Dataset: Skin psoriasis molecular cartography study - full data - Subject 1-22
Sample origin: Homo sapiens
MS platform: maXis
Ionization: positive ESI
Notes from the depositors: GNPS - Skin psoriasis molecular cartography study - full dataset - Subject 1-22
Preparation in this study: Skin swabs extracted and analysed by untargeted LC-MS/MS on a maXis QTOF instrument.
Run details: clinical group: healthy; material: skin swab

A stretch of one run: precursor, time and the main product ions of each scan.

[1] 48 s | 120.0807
101.0599 75
120.0801 1000

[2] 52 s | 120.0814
84.9583 114
120.0812 1000

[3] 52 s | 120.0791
93.0687 73
102.0564 70
120.0805 1000

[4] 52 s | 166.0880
91.0535 22
103.0526 37
120.0798 575
121.0841 85
124.0853 20
125.9864 26
131.0470 103
149.0550 25
150.0612 23
155.0476 29
166.0853 1000

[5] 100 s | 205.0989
114.0940 85
144.0835 75
146.0595 262
170.0683 77
186.1142 84
186.2131 33
186.9533 60
188.0694 1000
189.0731 172
190.0961 56
205.0964 324

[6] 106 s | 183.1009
123.0983 86
124.0372 68
125.0574 38
131.9731 38
141.9580 89
155.0623 53
159.9706 247
160.0306 66
160.9687 63
165.0563 53
165.0807 50
177.9756 21
183.0981 1000

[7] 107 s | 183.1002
97.9688 21
98.9683 35
113.9628 22
141.9585 19
151.9565 28
159.9658 135
161.9510 40
177.9801 35
178.1408 7
183.0995 1000

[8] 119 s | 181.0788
113.9641 116
123.0305 136
159.9658 54
164.0796 167
181.0824 1000

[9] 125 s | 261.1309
121.1031 154
151.0756 112
188.0749 90
205.9747 77
231.7865 26
235.1124 47
259.1035 109
261.1334 1000

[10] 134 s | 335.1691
89.0599 69
137.0569 209
167.0709 176
180.0701 49
209.0675 19
219.9960 62
252.9422 63
275.1233 109
277.0679 70
297.0735 54
317.1192 62
318.1269 59
330.9860 44
333.0922 48
333.1335 58
335.1661 1000

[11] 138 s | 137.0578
122.0372 161
137.0592 1000

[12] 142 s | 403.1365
137.0600 104
163.0678 117
169.0791 62
207.0621 55
219.0564 181
227.1870 78
247.9278 104
251.1270 62
255.1150 69
299.0174 35
310.0491 107
316.9890 128
331.2182 66
332.1911 102
336.1156 95
343.1196 83
359.0702 73
362.0745 66
387.2240 21
395.1114 55
401.2412 131
403.1382 1000

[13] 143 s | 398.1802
167.0688 1000
167.1855 43
168.0774 130
181.1773 40
183.0862 92
186.0223 130
226.0134 69
230.0724 97
230.0870 97
234.0861 116
272.1064 149
297.0534 113
314.1181 121
318.0651 109
323.1873 87
333.1284 109
345.1307 85
363.1459 97
379.1747 92
396.1064 85

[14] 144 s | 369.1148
138.0697 206
167.0705 455
168.0710 148
170.0657 173
225.1146 112
225.1425 212
264.9935 151
272.0241 88
285.0062 94
291.2283 100
315.1254 109
323.9099 164
334.1435 115
335.1289 136
359.2589 118
367.2130 118
369.1105 1000

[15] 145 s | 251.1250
121.0356 193
165.0134 166
187.0713 171
210.9663 109
216.9450 120
234.9420 128
251.1284 1000

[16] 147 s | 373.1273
98.0695 25
167.0011 114
183.0626 128
213.1120 65
234.9993 79
275.1569 45
295.0658 74
300.0723 83
317.1430 122
357.2085 92
358.2156 52
371.2310 164
373.1250 1000

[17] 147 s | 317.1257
91.0411 271
145.0225 186
151.1104 105
163.1085 131
168.0774 154
181.0450 186
182.0629 232
183.0611 160
185.1078 105
186.0861 225
189.0544 150
194.0564 255
197.0798 1000
203.0632 170
205.0526 173
208.9736 52
209.0538 245
209.0893 268
219.0625 229
235.0889 62
250.0837 177
251.0873 252
254.1125 154
263.0910 644
264.0953 124
273.0698 131
281.1008 846
282.1108 121
283.1072 190
300.1305 177
315.1053 327

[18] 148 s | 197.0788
123.0414 213
125.0606 209
127.0385 287
133.1059 329
134.0893 159
151.0363 221
151.0740 190
163.0753 248
179.0658 438
179.0964 205
182.0148 178
182.0541 213
197.0790 1000

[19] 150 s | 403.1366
97.0353 131
172.1373 196
193.0805 235
211.0668 113
242.1506 156
251.1307 40
257.0868 92
275.0757 248
359.1147 110
367.1287 122
401.1694 125
403.1404 1000

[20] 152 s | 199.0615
84.9591 134
91.0142 129
123.0456 109
138.0619 95
140.0466 418
155.0712 759
167.0328 88
173.0794 211
176.9783 161
181.0541 252
181.1620 86
182.0519 91
184.0341 36
199.0629 1000

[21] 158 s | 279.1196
120.0833 100
147.0403 84
181.0946 100
207.1151 86
209.0663 104
233.1688 111
243.1597 82
245.0438 70
273.0356 61
275.2781 43
276.0343 121
279.1192 1000

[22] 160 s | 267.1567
110.9759 184
130.0465 120
145.0990 102
146.1043 133
159.0779 61
160.0744 123
165.0879 28
181.0836 179
193.0736 123
209.0761 84
233.1660 169
234.0665 166
237.1084 82
249.1097 458
250.1056 115
265.1013 123
265.1398 123
267.1558 1000

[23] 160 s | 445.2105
109.0304 38
127.0324 39
177.1021 50
187.1059 44
193.0861 140
194.0895 36
199.0641 14
217.1259 115
218.1235 24
229.1164 52
241.0386 38
247.1320 168
250.0817 41
265.1419 1000
266.1474 147
267.1506 33
268.0169 15
281.0728 44
310.0764 29
329.1052 37
375.1011 30
386.0859 14
403.1716 47
417.2648 13
440.8354 19

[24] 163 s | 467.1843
173.0763 96
181.0492 70
199.0619 64
216.9747 62
241.0342 46
271.1004 61
273.1208 119
281.0899 77
292.9990 29
295.0302 46
345.0626 53
409.0184 56
441.2685 85
449.1761 74
465.1776 70
467.1867 1000

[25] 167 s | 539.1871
163.0810 62
167.0702 88
175.0348 197
181.0496 104
181.0835 45
197.0452 62
217.0509 50
221.0770 54
229.9245 73
235.0077 81
235.0947 51
237.1160 58
249.1124 66
264.0795 62
267.1619 89
273.1076 58
295.0872 57
297.0729 55
299.9339 59
312.9608 58
317.0551 45
323.0681 63
329.1231 73
331.1141 53
337.9465 80
342.9379 72
353.0527 67
370.1230 40
376.9907 54
402.0749 46
424.3986 58
444.0874 46
480.4666 75
512.3582 58
521.1760 77
539.1903 1000

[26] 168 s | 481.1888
132.0545 171
135.0434 92
137.0570 952
151.0393 125
161.0670 149
167.0710 140
180.0777 135
194.0638 133
220.0326 116
223.0550 99
253.0164 101
266.0802 94
267.0981 186
271.0898 142
278.0790 145
280.0997 135
282.1345 118
285.1171 113
286.0994 120
297.1111 557
298.1191 94
301.1062 202
315.1181 1000
316.1206 340
321.0948 70
412.1537 101
413.1413 82
419.0465 108
421.1615 166
433.1629 123
434.1698 135
437.1173 70
463.1754 200
475.4972 84
476.1379 87
481.1904 116

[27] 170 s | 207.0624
84.9621 248
133.0979 164
144.0045 118
166.0868 107
179.1369 132
189.1230 33
191.1209 103
207.0646 1000

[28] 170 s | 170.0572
117.0711 115
124.0503 141
127.0267 156
153.0936 123
155.0405 95
165.9969 187
170.0563 1000

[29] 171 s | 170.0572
141.0525 146
141.1247 143
153.0934 36
170.0557 1000

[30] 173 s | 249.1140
131.0790 653
159.0760 667
161.0984 467
165.0869 440
171.0783 667
175.0749 773
183.0388 640
187.0728 667
189.0918 587
191.1014 653
193.1429 1000
222.9527 413
231.1086 640
234.1399 213
247.0928 827

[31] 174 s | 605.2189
167.0755 97
177.0611 83
182.0444 63
184.0478 81
193.0853 72
236.0810 55
249.1069 69
250.1126 91
278.0876 69
281.0744 51
283.1779 52
288.0043 60
312.1039 55
315.0322 52
323.1071 76
331.0695 46
336.0846 69
341.1662 22
347.1247 54
361.1347 58
402.0864 31
437.1252 57
462.2987 118
469.4898 27
482.2794 36
506.0680 64
508.1566 79
509.0898 27
573.2113 81
579.1635 83
588.1992 73
590.2061 76
591.2137 48
597.0679 36
605.2255 1000

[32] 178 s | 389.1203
113.1354 69
149.0192 129
192.0402 151
192.0804 84
227.1259 30
229.0963 81
235.0600 54
235.1122 59
255.1516 67
261.0993 43
267.0909 77
280.0153 48
296.0932 43
309.0679 55
327.1050 29
331.1413 87
335.0394 50
349.1023 29
373.0915 26
385.0753 70
389.1207 1000

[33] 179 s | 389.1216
131.0504 37
133.9695 78
162.0658 50
169.0908 68
173.1016 40
191.1550 33
192.0392 272
193.0418 37
209.1502 83
219.0997 53
225.1489 42
227.1569 25
233.0504 44
233.0753 29
237.0820 46
240.0741 38
247.1019 45
249.0471 61
249.0993 48
255.1652 46
286.1212 29
286.1871 49
308.0913 53
310.0540 54
316.1335 70
317.1349 36
345.0787 44
345.1333 48
353.2087 58
357.1320 29
371.1678 12
373.3215 36
387.1110 34
387.1726 71
389.1228 1000

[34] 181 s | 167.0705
84.9575 204
99.9545 272
107.0449 181
107.0842 196
120.0782 53
135.0492 460
143.9942 245
149.0483 106
149.0889 193
151.0980 211
162.0021 185
167.0724 1000

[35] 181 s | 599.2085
167.0703 98
168.0761 76
175.0672 58
176.0675 77
187.0760 88
194.0829 69
199.0297 91
205.0492 294
206.0460 93
220.0612 63
243.0175 56
249.1086 55
263.0840 69
281.1064 73
283.1544 56
286.1205 58
315.1187 60
324.1056 78
327.0535 56
339.1430 55
343.0987 56
354.0432 92
357.1986 59
369.1939 59
370.1028 60
387.1906 70
388.1462 98
401.1341 67
403.0441 66
405.2047 60
420.1298 76
420.2012 84
435.1615 96
436.1894 62
597.3232 59
599.2106 1000

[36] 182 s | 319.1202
103.0328 199
137.0572 290
151.0437 326
153.0542 181
157.0872 239
161.0760 163
167.0636 210
177.0499 630
178.0660 272
181.9883 203
183.0408 235
195.0612 203
227.0767 170
231.1075 170
241.1079 87
243.0577 174
249.1251 301
273.0644 120
273.1071 308
283.1494 185
291.0606 127
301.1112 210
301.1688 149
303.1131 94
303.1415 120
319.1163 1000

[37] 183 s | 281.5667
153.0505 73
181.0459 1000
181.1711 36
181.8012 34
201.0072 199
204.0787 78
206.0860 179
215.0197 115
237.0239 112
251.0884 112
260.0004 101
262.1063 134
263.0893 95
263.1282 140
272.0521 162
279.0646 202

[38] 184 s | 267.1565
99.0445 20
133.1000 10
139.1096 12
145.1019 12
145.9004 8
153.0855 11
157.0653 24
159.0851 16
160.0914 11
170.0600 15
172.0813 12
173.0606 11
174.0681 10
185.1133 9
187.0735 43
189.0921 25
191.0686 19
201.0585 16
203.0673 8
203.1089 12
204.0748 23
205.0860 8
210.1195 9
216.0853 10
217.0851 13
218.0876 10
220.1085 15
231.1073 24
237.1120 11
249.0185 11
249.1120 808
250.1157 99
265.1358 10
267.1564 1000

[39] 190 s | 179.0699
105.0696 55
119.0495 68
121.0957 35
147.0429 140
162.0616 91
179.0717 1000

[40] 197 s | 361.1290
101.0633 108
105.0677 74
109.9179 32
119.0464 110
121.1075 96
133.0659 218
137.0515 87
147.0451 250
155.1123 117
161.0683 67
162.0660 1000
163.0692 352
167.0742 76
177.0489 53
179.0760 74
181.0487 104
181.0695 85
189.1030 99
200.9849 122
203.1895 76
264.0728 89
268.0700 64
285.0089 78
291.1974 73
307.1877 87
312.0868 57
315.0732 32
320.1220 57
344.2106 83
344.2979 89
345.1288 85
345.1604 67
359.1677 50
